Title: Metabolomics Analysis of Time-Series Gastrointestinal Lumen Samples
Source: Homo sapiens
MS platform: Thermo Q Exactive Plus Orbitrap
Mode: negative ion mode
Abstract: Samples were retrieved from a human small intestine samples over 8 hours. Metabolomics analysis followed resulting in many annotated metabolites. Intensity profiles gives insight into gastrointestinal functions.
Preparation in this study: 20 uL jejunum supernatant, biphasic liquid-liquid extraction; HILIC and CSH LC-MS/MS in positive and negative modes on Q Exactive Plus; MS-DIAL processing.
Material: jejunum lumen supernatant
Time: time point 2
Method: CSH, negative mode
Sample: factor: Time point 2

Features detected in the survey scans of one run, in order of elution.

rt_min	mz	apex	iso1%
7.23	334.1057	5.6e4	-
7.23	393.2832	2.2e5	-
7.23	201.0242	1.1e5	-
7.24	186.1125	5.8e4	-
7.25	426.9807	1.2e5	-
7.25	218.9624	6.4e4	-
7.25	336.9630	6.0e4	-
7.26	213.0217	1.5e5	-
7.27	213.1325	1.6e5	-
7.27	414.8860	9.8e4	-
7.27	374.8934	5.7e4	-
7.29	137.0259	1.4e5	-
7.29	215.0669	8.9e4	-
7.29	262.9263	6.4e4	-
7.29	382.9138	1.5e5	-
7.29	300.9111	6.6e4	-
7.29	336.9090	5.5e4	-
7.30	627.5585	2.0e5	-
7.30	651.6033	1.6e5	-
7.30	297.9966	1.2e5	-
7.30	508.9353	1.1e5	-
7.30	482.3319	6.4e4	-
7.30	508.3480	6.1e4	-
7.30	409.2436	5.5e4	-
7.31	262.9755	1.1e5	-
7.31	119.0235	6.2e4	-
7.31	214.1267	5.5e4	-
7.31	139.0055	4.1e5	-
7.31	212.0516	2.5e5	-
7.31	199.1694	1.3e5	-
7.31	128.0031	1.1e5	-
7.33	212.0480	2.1e5	-
7.33	233.9232	1.4e5	-
7.33	486.8987	1.1e5	-
7.33	256.0819	5.5e4	-
7.33	142.0395	5.8e4	-
7.33	158.9775	5.7e4	-
7.34	135.0342	2.5e5	-
7.34	227.2007	1.0e5	-
7.35	212.0995	2.0e5	-
7.36	215.0810	9.9e4	-
7.36	212.0960	2.4e5	-
7.36	447.2169	1.1e5	-
7.37	703.5496	1.1e5	-
7.37	218.9625	6.1e4	-
7.38	345.0144	6.5e4	-
7.38	264.0154	5.5e4	-
7.38	305.0585	1.1e5	-
7.39	126.0908	6.6e4	-
7.39	334.1057	1.2e5	-
7.39	188.9702	6.5e4	-
7.40	116.0238	1.1e5	-
7.40	141.0218	8.2e4	-
7.42	215.0809	6.1e4	-
7.42	450.3136	1.1e5	-
7.43	398.9854	9.8e4	-
7.43	322.8929	6.0e4	-
7.43	359.1520	5.4e4	-
7.44	269.0878	5.9e4	-
7.44	157.0855	1.1e5	-
7.44	159.9775	6.4e4	-
7.45	212.9259	3.9e5	-
7.45	211.2267	3.0e5	-
7.45	218.9624	6.6e4	-
7.46	212.0995	2.2e5	-
7.46	297.9967	1.4e5	-
7.46	141.0517	6.8e4	-
7.46	284.9894	1.3e5	-
7.47	213.0195	1.5e5	-
7.47	140.9857	1.1e5	-
7.47	194.9874	1.1e5	-
7.47	418.9117	6.7e4	-
7.47	171.0184	6.2e4	-
7.47	440.9473	5.9e4	-
7.48	141.0218	7.6e4	-
7.49	211.0661	6.3e4	-
7.50	186.1125	6.4e4	-
7.50	215.0806	1.0e5	-
7.50	214.1262	5.5e4	-
7.51	139.0055	3.7e5	-
7.51	119.0235	6.4e4	-
7.51	172.9525	5.8e4	-
7.51	370.2427	5.6e4	-
7.52	137.0260	1.7e5	-
7.52	212.0449	1.4e5	-
7.52	196.0238	1.2e5	-
7.52	374.8936	1.0e5	-
7.52	218.9625	6.3e4	-
7.52	305.0585	5.9e4	-
7.54	215.0669	6.8e4	-
7.54	118.9680	6.1e4	-
7.54	322.9475	6.1e4	-
7.55	135.0342	2.8e5	-
7.55	413.0018	5.8e4	-
7.55	383.1737	5.7e4	-
7.56	129.0905	6.8e4	-
7.56	414.8863	5.8e4	-
7.56	557.4916	9.6e4	-
7.56	226.0537	6.4e4	-
7.56	292.9449	5.4e4	-
7.56	188.9703	5.4e4	-
7.59	213.1357	1.7e5	-
7.59	655.5499	1.3e5	-
7.59	212.9267	3.3e5	-
7.59	142.0395	6.0e4	-
7.60	445.2202	2.2e5	-
7.60	447.2173	1.1e5	-
7.60	215.0811	1.0e5	-
7.60	434.3369	6.7e4	-
7.60	119.9454	6.3e4	-
7.61	330.9990	1.4e5	-
7.61	374.8934	6.5e4	-
7.61	116.0238	6.1e4	-
7.61	212.0482	2.0e5	-
7.61	242.9844	1.1e5	-
7.61	128.0031	6.6e4	-
7.61	263.0119	5.6e4	-
7.62	212.0449	9.8e4	-
7.62	212.1062	9.2e4	-
7.62	142.0033	6.6e4	-
7.63	494.9198	1.1e5	-
7.63	439.2822	1.4e5	-
7.63	226.0535	1.0e5	-
7.64	135.0343	2.3e5	-
7.64	262.9755	1.0e5	-
7.64	379.2670	6.1e4	-
7.65	211.0661	1.2e5	-
7.66	345.0145	6.5e4	-
7.66	322.9473	1.2e5	-
7.67	492.3608	1.5e5	-
7.67	305.0586	1.0e5	-
7.67	440.9475	9.5e4	-
7.67	188.9703	6.4e4	-
7.68	396.9296	1.6e5	-
7.68	220.0189	1.5e5	-
7.68	114.9347	6.1e4	-
7.68	508.3481	5.7e4	-
7.68	214.0121	5.6e4	-
7.68	269.0875	1.3e5	-
7.68	129.0906	5.7e4	-
7.68	374.8932	5.6e4	-
7.69	379.2673	6.6e4	-
7.70	281.2477	1.4e5	-
7.70	412.9171	1.1e5	-
7.70	199.1694	1.7e5	-
7.71	409.2439	1.1e5	-
7.72	213.0888	1.6e5	-
7.72	215.0805	1.1e5	-
7.72	256.0818	6.7e4	-
7.72	334.1057	6.6e4	-
7.73	325.1833	1.7e5	-
7.73	196.0237	1.1e5	-
7.73	218.9625	1.1e5	-
7.73	494.9196	1.0e5	-
7.73	486.8987	1.0e5	-
7.73	549.5601	6.5e4	-
7.73	142.0395	5.4e4	-
7.75	211.0661	5.9e4	-
7.76	141.0124	1.8e5	-
7.76	213.0149	1.1e5	-
7.77	469.2646	2.2e5	-
7.78	212.0959	2.9e5	-
7.78	213.0190	1.6e5	-
7.78	215.0812	9.9e4	-
7.78	159.9775	5.7e4	-
7.78	143.0197	1.7e5	-
7.78	305.0585	5.9e4	-
7.79	418.9116	6.4e4	-
7.80	129.0905	1.1e5	-
7.81	135.0343	2.7e5	-
7.81	322.9475	6.2e4	-
7.83	577.4130	1.9e5	32
7.83	232.9782	1.2e5	-
7.83	334.1058	6.7e4	-
7.83	215.0806	5.9e4	-
7.83	345.0145	5.7e4	-
7.83	116.9709	2.1e5	-
7.83	287.9935	1.1e5	-
7.84	156.9419	1.3e5	-
7.84	412.9168	1.1e5	-
7.84	409.2435	5.5e4	-
7.85	426.9319	1.3e5	-
7.85	483.3268	1.3e5	-
7.85	269.0874	1.1e5	-
7.85	232.9645	5.8e4	-
7.85	383.1737	5.5e4	-
7.85	393.2946	1.7e5	-
7.85	242.9843	1.1e5	-
7.86	138.0181	1.1e5	-
7.86	292.9451	5.5e4	-
7.87	404.9505	5.9e4	-
7.88	140.9841	1.4e5	-
7.88	705.5517	1.1e5	-
7.88	414.8861	6.9e4	-
7.88	352.9767	6.8e4	-
7.88	119.0235	5.6e4	-
7.89	212.0483	2.2e5	-
7.89	370.8674	6.4e4	-
7.90	157.0142	5.8e4	-
7.90	286.1106	1.0e5	-
